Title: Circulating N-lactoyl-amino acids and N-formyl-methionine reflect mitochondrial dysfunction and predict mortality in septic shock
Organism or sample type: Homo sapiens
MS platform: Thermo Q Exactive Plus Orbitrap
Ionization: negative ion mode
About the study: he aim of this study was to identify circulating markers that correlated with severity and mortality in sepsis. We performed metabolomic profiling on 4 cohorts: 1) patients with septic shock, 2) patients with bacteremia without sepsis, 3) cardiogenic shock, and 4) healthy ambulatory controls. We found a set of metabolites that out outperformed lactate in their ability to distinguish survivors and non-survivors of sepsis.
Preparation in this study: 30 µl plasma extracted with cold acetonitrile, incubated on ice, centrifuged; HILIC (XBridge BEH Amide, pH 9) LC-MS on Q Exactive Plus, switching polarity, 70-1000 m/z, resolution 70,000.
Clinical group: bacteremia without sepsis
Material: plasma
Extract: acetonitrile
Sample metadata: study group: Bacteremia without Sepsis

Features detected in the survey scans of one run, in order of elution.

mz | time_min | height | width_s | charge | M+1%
410.988 | 7.39 | 6.8e4 | 55 | - | -
261.146 | 7.41 | 3.8e5 | 14 | 1 | 11
204.971 | 7.43 | 1.6e5 | 66 | - | -
262.955 | 7.43 | 1.1e5 | 66 | - | -
345.016 | 7.43 | 9.8e4 | 58 | - | -
246.981 | 7.45 | 2.9e5 | 66 | - | -
167.021 | 7.45 | 9.9e4 | 60 | - | -
286.974 | 7.45 | 9.3e4 | 63 | - | -
260.125 | 7.48 | 9.3e4 | 23 | - | -
215.033 | 7.48 | 8.4e4 | 61 | - | -
223.118 | 7.54 | 6.2e4 | 12 | - | -
201.136 | 7.56 | 5.4e5 | 12 | 1 | 8
283.139 | 7.58 | 6.1e4 | 13 | - | -
182.032 | 7.67 | 2.6e5 | 225 | - | -
91.030 | 7.71 | 1.7e5 | 25 | - | -
91.030 | 7.80 | 1.7e5 | 9 | - | -
181.010 | 7.82 | 5.7e5 | 69 | - | -
116.973 | 7.82 | 7.1e4 | 63 | - | -
260.976 | 7.85 | 8.8e4 | 44 | - | -
220.945 | 7.85 | 8.8e4 | 63 | - | -
208.935 | 7.87 | 1.5e5 | 47 | - | -
210.932 | 7.87 | 6.7e4 | 47 | - | -
223.020 | 7.89 | 1.6e5 | 73 | - | -
263.013 | 7.89 | 1.5e5 | 66 | - | -
305.023 | 7.89 | 1.2e5 | 60 | 1 | 10
282.958 | 7.89 | 1.0e5 | 40 | - | -
272.883 | 7.89 | 8.9e4 | 42 | - | -
178.973 | 7.91 | 1.8e5 | 39 | - | -
213.086 | 7.98 | 1.3e5 | 49 | - | -
187.120 | 7.98 | 6.7e4 | 11 | - | -
359.093 | 8.02 | 7.0e4 | 17 | - | -
277.089 | 8.04 | 2.2e5 | 18 | 1 | 9
419.114 | 8.04 | 8.4e4 | 16 | - | -
375.067 | 8.04 | 7.7e4 | 20 | - | -
533.204 | 8.04 | 6.2e4 | 13 | - | -
255.108 | 8.06 | 1.3e6 | 16 | 1 | 9
369.198 | 8.06 | 1.0e6 | 11 | 1 | 12
195.086 | 8.06 | 4.6e5 | 16 | 1 | 7
305.048 | 8.06 | 2.3e5 | 25 | - | -
337.111 | 8.06 | 2.2e5 | 17 | 1 | 13
327.176 | 8.06 | 2.0e5 | 12 | - | -
451.201 | 8.06 | 1.9e5 | 11 | 1 | 17
156.078 | 8.06 | 1.8e5 | 13 | - | -
216.135 | 8.06 | 1.5e5 | 11 | - | -
311.146 | 8.06 | 9.5e4 | 17 | - | -
178.060 | 8.06 | 9.1e4 | 17 | - | -
171.075 | 8.06 | 8.6e4 | 26 | - | -
385.172 | 8.06 | 6.9e4 | 12 | - | -
347.216 | 8.08 | 4.1e5 | 10 | 1 | 14
521.328 | 8.08 | 2.7e5 | 9 | 1 | 23
174.102 | 8.08 | 1.9e5 | 12 | - | -
258.082 | 8.08 | 1.4e5 | 15 | - | -
565.292 | 8.08 | 1.0e5 | 10 | 1 | 22
132.080 | 8.08 | 8.8e4 | 15 | - | -
231.063 | 8.08 | 8.5e4 | 16 | - | -
263.161 | 8.08 | 7.4e4 | 12 | - | -
107.046 | 8.10 | 8.1e4 | 93 | - | -
467.175 | 8.10 | 7.5e4 | 11 | - | -
165.019 | 8.12 | 1.8e5 | 149 | 1 | 10
155.046 | 8.12 | 1.2e5 | 109 | - | -
130.051 | 8.12 | 6.8e4 | 157 | - | -
155.066 | 8.12 | 6.5e4 | 26 | - | -
135.030 | 8.14 | 1.1e6 | 22 | - | -
293.063 | 8.14 | 1.9e5 | 18 | - | -
91.030 | 8.14 | 1.8e5 | 70 | - | -
271.082 | 8.14 | 1.6e5 | 17 | - | -
145.041 | 8.14 | 1.0e5 | 10 | - | -
131.077 | 8.14 | 7.3e4 | 13 | - | -
159.114 | 8.16 | 8.9e5 | 8 | 1 | 7
149.046 | 8.16 | 5.2e5 | 114 | - | -
341.192 | 8.16 | 3.6e5 | 11 | 1 | 11
325.162 | 8.16 | 2.2e5 | 13 | 1 | 13
146.095 | 8.16 | 1.7e5 | 12 | - | -
118.051 | 8.16 | 1.0e5 | 39 | - | -
104.036 | 8.16 | 9.3e4 | 93 | - | -
331.182 | 8.16 | 8.1e4 | 12 | - | -
423.195 | 8.16 | 8.1e4 | 11 | - | -
154.062 | 8.18 | 8.9e5 | 27 | - | -
319.064 | 8.18 | 7.6e5 | 15 | 1 | 11
185.091 | 8.18 | 2.5e5 | 15 | 1 | 7
293.176 | 8.18 | 1.7e5 | 190 | - | -
131.046 | 8.18 | 1.2e5 | 28 | - | -
313.089 | 8.18 | 1.1e5 | 13 | - | -
168.078 | 8.18 | 9.0e4 | 23 | - | -
116.035 | 8.18 | 6.4e4 | 513 | - | -
227.102 | 8.20 | 2.8e5 | 25 | 1 | 10
299.170 | 8.20 | 1.1e5 | 18 | - | -
230.076 | 8.20 | 1.1e5 | 15 | - | -
128.035 | 8.20 | 1.1e5 | 273 | - | -
247.166 | 8.20 | 8.4e4 | 10 | - | -
313.186 | 8.22 | 1.6e5 | 13 | 1 | 16
267.094 | 8.22 | 8.1e4 | 17 | - | -
258.182 | 8.22 | 6.5e4 | 10 | - | -
146.966 | 8.24 | 1.0e5 | 79 | - | -
265.057 | 8.24 | 8.6e4 | 20 | - | -
161.093 | 8.30 | 2.7e5 | 20 | 1 | 8
307.151 | 8.43 | 6.3e4 | 40 | - | -
263.013 | 8.49 | 1.1e5 | 254 | - | -
204.971 | 8.51 | 9.5e4 | 162 | - | -
173.130 | 8.56 | 1.4e5 | 12 | - | -
